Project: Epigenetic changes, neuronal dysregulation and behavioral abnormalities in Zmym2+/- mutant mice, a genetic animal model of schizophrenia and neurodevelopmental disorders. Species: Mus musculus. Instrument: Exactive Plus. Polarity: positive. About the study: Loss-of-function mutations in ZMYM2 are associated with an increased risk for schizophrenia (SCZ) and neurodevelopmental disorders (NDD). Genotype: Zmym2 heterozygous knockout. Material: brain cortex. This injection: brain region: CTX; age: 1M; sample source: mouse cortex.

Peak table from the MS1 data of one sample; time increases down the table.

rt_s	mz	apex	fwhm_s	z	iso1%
796	284.331	7.5e4	200	-	-
797	317.324	4.6e5	276	-	-
799	327.008	9.5e4	226	-	-
800	259.066	8.5e4	154	-	-
801	413.266	3.0e5	132	-	-
801	220.166	9.3e4	66	-	-
802	226.181	7.3e4	222	-	-
803	239.071	7.4e4	94	-	-
803	934.880	9.3e4	8	-	-
804	227.040	9.6e4	169	-	-
804	922.880	9.4e4	7	1	70
805	438.913	9.0e4	60	-	-
806	927.835	7.6e4	6	-	-
806	403.233	7.4e5	306	-	-
806	332.316	1.2e5	236	-	-
806	242.212	8.6e4	192	-	-
807	330.068	8.2e4	50	-	-
808	365.106	1.1e5	171	-	-
808	360.980	8.2e4	60	-	-
808	252.046	4.4e5	207	-	-
808	434.275	2.7e5	220	-	-
808	316.953	2.3e5	77	-	-
808	394.295	2.1e5	249	-	-
808	422.326	1.8e5	246	1	33
808	310.936	1.3e5	63	-	-
808	316.285	8.2e4	252	-	-
808	406.953	7.2e4	75	-	-
808	236.062	8.2e4	34	-	-
809	432.281	7.2e4	260	-	-
809	386.238	7.2e4	110	-	-
809	296.921	1.1e5	70	-	-
810	242.949	8.7e4	78	-	-
811	332.948	1.9e5	100	-	-
811	370.925	1.3e5	75	-	-
811	429.240	1.9e5	2	-	-
811	414.270	9.0e4	65	-	-
811	304.059	8.4e4	117	-	-
812	468.924	7.3e4	67	-	-
812	270.978	6.7e5	168	-	-
812	226.951	3.8e5	175	-	-
